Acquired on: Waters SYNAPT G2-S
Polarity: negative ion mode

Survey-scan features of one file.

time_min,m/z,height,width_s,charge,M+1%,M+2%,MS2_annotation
4.37,413.141,1.4e4,20,1,20,-,
4.37,241.107,4.1e3,24,-,-,-,
4.43,187.097,1.6e5,12,-,-,-,Azelaic acid; C9H16O4 [M-H]-
4.43,209.079,6.0e4,12,-,-,-,C9H14NaO4-
4.43,237.124,2.9e4,12,-,-,-,
4.43,507.145,1.6e4,17,-,-,-,
4.43,433.205,7.6e3,15,-,-,-,
4.43,277.066,5.6e3,12,-,-,-,
4.43,425.143,4.2e3,15,-,-,-,
4.51,259.027,9.2e3,17,-,-,-,
4.51,373.149,6.2e3,20,-,-,-,
4.51,183.102,3.6e3,20,-,-,-,
4.51,431.190,2.9e3,73,1,32,-,
4.57,337.136,1.1e4,21,1,17,3,
4.57,449.200,9.4e3,24,1,27,-,
4.57,481.242,7.4e3,25,-,-,-,
4.57,389.143,6.2e3,17,1,18,-,
4.57,385.148,5.9e3,45,-,-,-,
4.57,396.110,5.6e3,17,-,-,-,
4.57,153.092,4.7e3,21,-,-,-,
4.57,243.123,4.6e3,25,-,-,-,
4.57,219.063,3.8e3,25,-,-,-,
4.57,445.188,2.8e3,21,-,-,-,
4.57,411.126,2.8e3,28,-,-,-,
4.65,345.154,3.4e6,13,1,15,2,C16H25O8-
4.65,269.150,9.1e5,13,1,12,1,C13H21N2O4-
4.65,251.139,2.0e4,13,-,-,-,
4.65,145.062,1.7e4,17,-,-,-,
4.65,207.150,1.4e4,13,-,-,-,
4.65,361.149,1.4e4,13,-,-,-,
4.65,127.051,9.7e3,13,-,-,-,
4.65,327.143,4.3e3,25,-,-,-,
4.65,285.133,4.3e3,17,-,-,-,
4.71,405.174,3.0e5,17,1,16,3,
4.71,427.156,2.1e4,24,-,-,-,
4.71,361.185,8.8e3,24,-,-,-,
4.71,445.206,8.5e3,17,1,30,-,
4.71,246.074,6.4e3,28,2,29,-,
4.71,269.173,2.6e3,20,-,-,-,
4.79,267.121,1.7e4,15,-,-,-,C12H20NaO5-
4.79,227.129,8.5e3,15,-,-,-,C12H19O4-
4.79,425.144,7.6e3,15,-,-,-,
4.79,385.185,4.7e3,15,-,-,-,
4.79,249.110,4.7e3,32,-,-,-,
4.79,429.211,4.6e3,37,1,29,-,
4.79,425.179,2.7e3,20,-,-,-,
4.85,443.173,4.6e3,12,-,-,-,
4.85,283.118,3.7e3,15,-,-,-,
4.91,201.022,1.1e4,20,-,-,-,
4.91,363.164,6.9e3,24,1,23,-,
4.91,521.185,5.0e3,20,-,-,-,
4.91,403.111,2.7e3,12,-,-,-,
4.99,345.154,9.8e5,12,1,14,2,C16H25O8-
4.99,413.141,5.4e4,12,1,18,4,
4.99,383.152,2.0e4,12,1,20,-,
4.99,273.043,1.7e4,17,-,-,-,C11H13O6S-
4.99,433.206,8.1e3,17,-,-,-,
4.99,481.128,6.3e3,15,1,27,-,
4.99,445.078,6.2e3,12,-,-,-,
4.99,217.017,5.4e3,17,-,-,-,
4.99,444.070,4.9e3,12,-,-,-,
4.99,616.276,3.2e3,17,-,-,-,
4.99,549.115,3.2e3,12,-,-,-,
4.99,429.108,3.1e3,25,-,-,-,
5.04,513.231,4.9e3,25,-,-,-,
5.12,389.089,9.5e4,13,1,16,-,
5.12,314.142,1.1e4,20,-,-,-,
5.12,199.097,6.6e3,16,-,-,-,
5.12,185.118,4.1e3,25,-,-,-,
5.12,543.278,4.0e3,13,-,-,-,
5.12,383.170,3.2e3,20,-,-,-,
5.12,174.956,2.6e3,65,-,-,-,
5.18,283.118,5.1e3,16,-,-,-,
5.26,345.154,2.2e5,15,1,15,-,
5.26,413.141,1.9e4,15,1,16,-,
5.26,361.149,3.6e3,20,-,-,-,
5.26,481.127,3.2e3,15,-,-,-,
5.32,477.101,3.0e5,16,1,20,4,C22H21O12-
5.32,499.083,6.7e4,16,1,23,5,
5.32,425.179,5.3e4,12,1,23,-,
5.32,243.123,4.6e4,12,1,13,-,C12H19O5-
5.32,199.133,1.6e4,15,-,-,-,
5.32,265.105,1.6e4,15,-,-,-,C12H18NaO5-
5.32,381.136,9.0e3,12,-,-,-,
5.32,301.070,8.9e3,20,1,16,-,
5.32,567.069,6.4e3,20,-,-,-,
5.32,455.153,5.7e3,25,1,28,-,
5.32,576.018,3.3e3,25,-,-,-,
5.32,577.025,3.0e3,25,-,-,-,
5.32,635.056,2.9e3,28,-,-,-,
5.38,263.128,3.7e3,23,-,-,-,
5.46,245.048,1.0e4,16,-,-,-,
5.46,229.017,7.7e3,16,1,12,-,
5.46,112.985,3.9e3,20,-,-,-,
5.46,407.190,3.2e3,16,-,-,-,
5.51,385.184,7.2e3,16,1,20,-,
5.59,405.174,9.9e3,21,-,-,-,
5.59,383.168,8.6e3,21,1,19,-,
5.59,285.042,4.9e3,17,-,-,-,
5.59,219.064,4.5e3,16,-,-,-,
5.59,413.162,3.1e3,23,-,-,-,
5.65,273.169,8.0e3,17,-,-,-,
5.65,539.247,5.1e3,17,-,-,-,
5.73,439.158,7.6e5,12,1,19,-,
5.73,461.140,1.4e5,12,1,19,-,
5.73,543.277,6.6e4,17,-,-,-,
5.73,199.097,2.0e4,15,-,-,-,
5.73,221.079,9.5e3,28,1,14,-,
5.73,339.107,5.4e3,25,-,-,-,
5.73,383.132,3.4e3,28,-,-,-,
5.79,449.200,1.3e4,17,1,22,-,
5.79,377.180,9.4e3,17,1,20,-,
5.79,445.188,9.0e3,53,-,-,-,
5.79,407.190,5.8e3,17,-,-,-,
5.79,473.143,5.4e3,20,-,-,-,
5.79,471.182,3.7e3,20,1,22,-,
5.79,385.167,2.6e3,15,-,-,-,
5.79,399.161,2.6e3,12,-,-,-,
5.85,243.123,1.8e4,15,-,-,-,
5.85,385.148,9.7e3,20,1,16,-,
5.85,155.107,8.9e3,28,-,-,-,
5.85,265.105,7.5e3,15,-,-,-,
5.85,423.124,3.6e3,15,-,-,-,
5.85,375.164,2.9e3,28,1,18,-,
5.85,253.143,2.7e3,15,-,-,-,
5.93,347.169,2.6e4,17,-,-,-,
5.93,363.164,9.9e3,24,-,-,-,
5.93,401.143,9.0e3,25,1,23,-,
5.99,269.149,4.7e4,25,-,-,-,C13H21N2O4-
5.99,213.022,1.8e4,13,-,-,-,
5.99,383.168,1.1e4,24,1,22,-,
5.99,409.146,8.2e3,22,1,23,-,
5.99,245.138,8.1e3,17,-,-,-,
5.99,435.220,6.7e3,20,-,-,-,
5.99,287.148,6.1e3,17,-,-,-,
5.99,239.127,4.7e3,25,-,-,-,
6.07,541.262,3.7e5,13,1,24,-,
6.07,387.164,3.4e4,25,1,20,-,
6.07,345.154,2.8e4,17,1,20,-,
6.07,443.172,2.8e4,29,-,-,-,
6.07,199.097,2.8e4,12,-,-,-,
6.07,609.249,2.0e4,17,-,-,-,
6.07,531.277,1.5e4,17,1,26,-,
6.07,527.282,1.3e4,17,-,-,-,
6.07,413.216,6.6e3,17,-,-,-,
6.07,477.232,6.3e3,46,-,-,-,
6.07,563.244,3.9e3,29,-,-,-,
6.07,259.154,3.4e3,29,-,-,-,
6.07,185.118,2.9e3,29,-,-,-,
6.07,461.201,2.7e3,22,-,-,-,
6.07,413.141,2.5e3,25,-,-,-,
6.13,445.205,5.0e4,17,1,21,-,
6.13,439.158,4.6e4,17,1,21,-,
6.13,317.123,2.0e4,17,1,16,7,
6.13,281.102,1.6e4,20,-,-,-,
6.13,269.175,9.0e3,17,-,-,-,
6.13,387.183,8.1e3,24,-,-,-,
6.13,361.149,7.2e3,25,1,21,-,
6.13,385.109,7.1e3,25,-,-,-,
6.13,285.132,3.3e3,32,-,-,-,
6.13,507.145,3.1e3,13,-,-,-,
6.13,425.142,2.5e3,20,-,-,-,
6.21,201.113,5.1e4,16,1,10,-,
6.21,411.201,5.0e4,16,1,20,-,
6.21,383.152,4.2e4,12,1,20,-,
6.21,167.108,3.6e4,16,-,-,-,
6.21,431.226,2.9e4,16,1,21,-,
6.21,387.200,1.3e4,16,-,-,-,
6.21,246.074,1.3e4,29,2,27,-,
6.21,223.096,1.1e4,20,-,-,-,
6.21,377.179,7.9e3,16,1,21,-,
6.21,403.159,5.8e3,20,1,24,-,
6.21,139.113,5.0e3,20,-,-,-,
6.21,407.190,4.7e3,16,-,-,-,
6.21,409.184,4.5e3,16,-,-,-,
6.21,359.134,4.1e3,20,-,-,-,
6.21,471.220,4.1e3,41,-,-,-,
6.21,503.190,3.7e3,25,-,-,-,
6.21,455.152,2.6e3,32,-,-,-,
6.27,539.247,2.0e6,12,1,27,-,
6.27,431.190,4.2e4,17,1,20,-,
6.27,607.234,2.7e4,29,-,-,-,
6.27,509.237,1.6e4,17,1,25,-,
6.27,475.215,4.9e3,24,1,20,-,
6.27,521.235,3.7e3,24,-,-,-,
6.27,447.221,3.2e3,46,1,24,-,
6.27,641.181,2.9e3,32,-,-,-,
6.33,389.180,7.6e4,16,1,18,-,
6.33,462.174,3.4e4,20,-,-,-,
6.33,509.273,3.3e4,16,-,-,-,
6.33,385.167,1.8e4,25,1,21,-,
6.33,411.163,1.5e4,24,1,24,-,
6.33,425.179,1.4e4,12,-,-,-,
6.33,527.283,1.2e4,24,-,-,-,
6.33,548.304,7.8e3,20,-,-,-,
6.33,253.143,6.5e3,16,-,-,-,
6.33,357.098,4.9e3,25,-,-,-,
6.33,155.108,4.8e3,20,-,-,-,
6.33,585.288,4.3e3,29,-,-,-,
6.33,179.107,2.8e3,29,-,-,-,
6.33,344.154,2.7e3,12,-,-,-,
6.41,541.262,8.2e5,17,-,-,-,
6.41,433.205,9.0e4,17,1,19,-,
6.41,213.113,7.3e4,13,-,-,-,
6.41,327.143,6.8e4,17,1,15,-,
6.41,543.269,3.6e4,12,-,-,-,
6.41,341.123,2.1e4,29,-,-,-,
6.41,525.266,1.9e4,25,1,30,-,
6.41,273.169,1.7e4,17,-,-,-,
6.41,455.187,1.2e4,17,1,23,-,
6.41,235.094,1.2e4,17,-,-,-,
6.41,581.257,1.0e4,13,-,-,-,
6.41,283.165,5.2e3,24,-,-,-,
6.41,537.231,4.4e3,37,-,-,-,
6.41,195.102,4.4e3,17,-,-,-,
6.41,538.231,3.3e3,32,-,-,-,
6.41,503.247,3.1e3,37,1,28,-,
6.41,405.174,2.8e3,20,-,-,-,
6.47,481.241,7.4e4,12,1,25,-,C25H37O9-
6.47,511.252,4.4e4,17,-,-,-,
6.47,387.164,3.1e4,17,1,19,-,
6.47,479.226,2.9e4,17,1,24,-,
6.47,165.092,1.3e4,24,-,-,-,
6.47,453.173,8.6e3,17,1,26,-,
6.47,469.169,7.0e3,29,-,-,-,
6.47,295.165,4.6e3,29,-,-,-,
6.47,257.138,4.3e3,37,-,-,-,
6.47,427.158,4.0e3,29,1,21,-,
6.47,293.137,3.6e3,54,-,-,-,
6.47,579.238,3.5e3,29,-,-,-,
6.47,549.228,3.2e3,17,1,45,-,
6.47,371.169,3.1e3,25,-,-,-,
6.55,272.128,8.5e4,13,1,15,-,C16H18NO3-
6.55,366.100,4.1e4,13,1,16,-,
6.55,464.299,1.1e4,34,-,-,-,
6.55,269.138,1.1e4,17,1,16,-,
6.55,183.102,9.7e3,17,-,-,-,
6.55,193.089,7.3e3,29,-,-,-,
6.55,271.120,6.2e3,25,-,-,-,
6.55,377.216,5.6e3,22,-,-,-,
6.55,373.149,3.2e3,17,-,-,-,
6.55,291.120,2.9e3,34,-,-,-,
6.55,501.231,2.8e3,22,-,-,-,
6.55,255.159,2.8e3,53,-,-,-,
6.55,467.153,2.7e3,32,-,-,-,
6.55,825.384,2.6e3,17,-,-,-,
6.55,213.149,2.5e3,36,-,-,-,
6.61,343.138,1.0e5,17,1,15,-,
6.61,407.278,8.5e4,24,1,25,-,
6.61,429.174,4.9e4,12,-,-,-,
6.61,629.350,4.8e4,20,-,-,-,
6.61,175.024,3.7e4,32,1,6,-,
6.61,225.112,3.5e4,17,1,13,-,
6.61,113.024,2.7e4,32,1,6,-,
6.61,167.107,1.8e4,17,-,-,-,
6.61,411.124,1.2e4,17,-,-,-,
6.61,451.156,6.6e3,25,-,-,-,
6.61,477.210,5.8e3,24,-,-,-,
6.61,247.094,5.4e3,20,-,-,-,
6.61,265.144,4.3e3,29,-,-,-,
6.61,417.174,4.3e3,17,-,-,-,
6.61,463.252,3.7e3,20,-,-,-,
6.61,415.158,2.7e3,29,-,-,-,
6.61,403.195,2.7e3,49,1,25,-,
6.61,523.215,2.6e3,13,-,-,-,
6.69,505.263,5.1e4,16,1,25,-,
6.69,523.252,4.9e4,16,-,-,-,
6.69,429.210,4.1e4,29,1,25,-,
6.69,624.335,3.9e4,12,1,35,-,
6.69,411.200,2.5e4,16,1,18,-,
6.69,391.195,2.0e4,16,1,20,-,
6.69,271.154,1.5e4,29,1,20,-,
6.69,413.179,1.5e4,20,1,23,-,
6.69,443.191,1.2e4,16,-,-,-,
6.69,369.173,9.4e3,16,-,-,-,
6.69,267.123,7.9e3,12,-,-,-,
6.69,527.246,7.0e3,32,-,-,-,
6.69,314.141,5.3e3,29,-,-,-,
6.69,640.331,5.1e3,24,-,-,-,
6.69,253.180,4.5e3,17,-,-,-,
6.69,387.237,3.9e3,29,-,-,-,
6.69,479.189,3.8e3,16,-,-,-,
6.69,299.185,3.7e3,49,-,-,-,
6.69,401.180,3.4e3,29,-,-,-,
6.69,381.136,3.2e3,25,-,-,-,
6.69,313.164,3.2e3,32,-,-,-,
6.69,507.220,2.9e3,20,-,-,-,
6.75,352.084,2.9e5,25,1,15,-,C16H18NO6S-
6.75,329.159,5.2e4,25,1,18,3,
6.75,367.211,2.8e4,17,-,-,-,
6.75,567.278,1.2e4,17,1,38,-,
6.75,643.366,1.1e4,20,1,35,-,
6.75,231.050,1.0e4,17,-,-,-,
6.75,331.139,8.6e3,17,-,-,-,
6.75,465.246,8.4e3,20,-,-,-,
6.75,319.138,7.0e3,34,-,-,-,
6.75,181.123,4.8e3,20,-,-,-,
6.75,365.121,4.4e3,20,-,-,-,
6.75,409.184,3.4e3,20,-,-,-,
6.75,483.184,3.2e3,20,-,-,-,
6.75,237.111,3.1e3,16,-,-,-,
6.75,288.618,2.9e3,17,-,-,-,
6.75,610.356,2.9e3,32,-,-,-,
6.81,427.195,4.7e4,17,1,23,-,
6.81,415.195,3.2e4,29,1,22,-,
6.81,461.219,3.0e4,17,-,-,-,
6.81,227.128,2.6e4,17,-,-,-,C12H19O4-
6.81,583.310,2.2e4,12,1,36,-,
6.81,249.111,1.6e4,24,-,-,-,
6.81,215.128,1.2e4,12,-,-,-,
6.81,193.035,1.0e4,20,-,-,-,
6.81,527.283,1.0e4,16,-,-,-,
6.81,526.245,7.3e3,20,-,-,-,
6.81,532.310,6.7e3,29,-,-,-,
6.81,462.284,6.0e3,12,-,-,-,
6.81,305.160,5.5e3,20,-,-,-,
6.81,495.182,5.3e3,20,-,-,-,
6.81,437.177,5.3e3,29,1,22,-,
6.81,316.119,4.4e3,16,-,-,-,
6.81,557.294,3.6e3,12,-,-,-,
6.81,405.211,3.0e3,29,-,-,-,
6.89,435.221,1.2e5,17,1,19,-,
6.89,481.205,5.9e4,17,-,-,-,
6.89,457.204,1.7e4,17,1,24,-,
6.89,297.180,1.2e4,20,-,-,-,
6.89,459.221,9.2e3,17,1,30,-,
6.89,441.174,8.0e3,17,-,-,-,
6.89,169.123,6.5e3,20,-,-,-,
6.89,333.205,4.9e3,32,-,-,-,
6.89,445.205,4.4e3,25,-,-,-,
6.89,515.282,4.3e3,20,1,32,-,
6.89,232.059,3.7e3,32,2,20,-,
6.89,349.201,3.2e3,17,-,-,-,
6.89,441.138,3.0e3,13,-,-,-,
6.89,449.177,2.8e3,25,-,-,-,
6.95,331.175,9.8e5,17,-,-,-,C16H27O7-
6.95,613.356,3.1e5,17,-,-,-,
6.95,222.113,2.0e5,20,-,-,-,
6.95,565.299,3.7e4,17,-,-,-,
6.95,509.273,2.8e4,22,-,-,-,
6.95,567.314,2.0e4,12,1,30,-,
6.95,263.128,8.4e3,29,-,-,-,
6.95,239.128,4.2e3,17,-,-,-,
6.95,251.164,4.1e3,24,-,-,-,
6.95,339.179,3.8e3,17,-,-,-,
6.95,333.154,2.9e3,22,-,-,-,
6.95,497.200,2.9e3,46,-,-,-,
6.95,368.142,2.5e3,20,-,-,-,
7.03,511.289,1.4e5,17,-,-,-,
7.03,461.237,7.9e4,17,1,24,13,
7.03,345.154,3.4e4,17,-,-,-,
7.03,469.225,1.9e4,13,-,-,-,
7.03,497.273,1.6e4,17,-,-,-,
7.03,439.193,1.5e4,29,-,-,-,
7.03,483.219,1.4e4,22,-,-,-,
7.03,579.276,4.3e3,17,-,-,-,
7.03,401.216,2.7e3,29,-,-,-,
7.09,528.261,2.1e5,12,1,26,8,C26H42NO8S-
7.09,367.157,5.4e4,20,-,-,-,
7.09,448.304,2.5e4,12,-,-,-,
7.09,471.239,2.3e4,17,1,25,-,
7.09,391.195,2.1e4,13,-,-,-,
7.09,238.077,1.6e4,34,2,24,-,
7.09,251.127,1.5e4,20,-,-,-,
7.09,627.371,1.5e4,20,1,33,-,
7.09,641.351,1.0e4,13,-,-,-,
7.09,403.247,4.4e3,29,-,-,-,
7.09,552.245,3.4e3,13,-,-,-,
7.09,211.133,3.1e3,29,-,-,-,
7.09,513.266,3.1e3,37,-,-,-,
7.17,465.246,1.2e6,12,1,23,-,C25H37O8-
7.17,417.211,1.4e5,20,1,19,-,
7.17,443.153,8.9e4,15,-,-,-,
7.17,533.233,4.3e4,15,1,26,7,
7.17,455.225,2.8e4,12,1,24,-,
7.17,413.215,1.8e4,15,1,24,8,
7.17,241.144,1.4e4,20,-,-,-,
7.17,369.153,1.3e4,15,1,19,-,
7.17,611.340,1.0e4,32,-,-,-,
7.17,267.123,7.6e3,15,-,-,-,
7.17,245.066,7.6e3,29,2,28,-,
7.17,625.354,7.1e3,29,-,-,-,
7.17,539.282,6.1e3,15,1,27,-,
7.17,223.133,4.6e3,15,-,-,-,
7.23,405.262,2.0e4,49,-,-,-,
7.23,487.251,1.6e4,17,1,25,-,
7.23,389.179,1.1e4,17,-,-,-,
7.23,592.345,8.9e3,37,-,-,-,
7.23,207.138,5.2e3,17,-,-,-,
7.23,425.179,5.0e3,29,-,-,-,
7.23,311.167,2.8e3,37,-,-,-,
7.29,224.061,2.5e4,37,2,22,-,
7.29,463.252,2.0e4,20,1,25,-,
7.29,509.272,1.7e4,20,-,-,-,
7.29,607.344,9.4e3,15,1,42,-,
7.29,301.164,7.0e3,20,-,-,-,
7.29,485.235,4.3e3,66,1,30,-,
7.29,253.144,4.2e3,25,-,-,-,
7.29,440.197,3.9e3,29,-,-,-,
7.37,369.172,6.5e5,17,1,18,6,
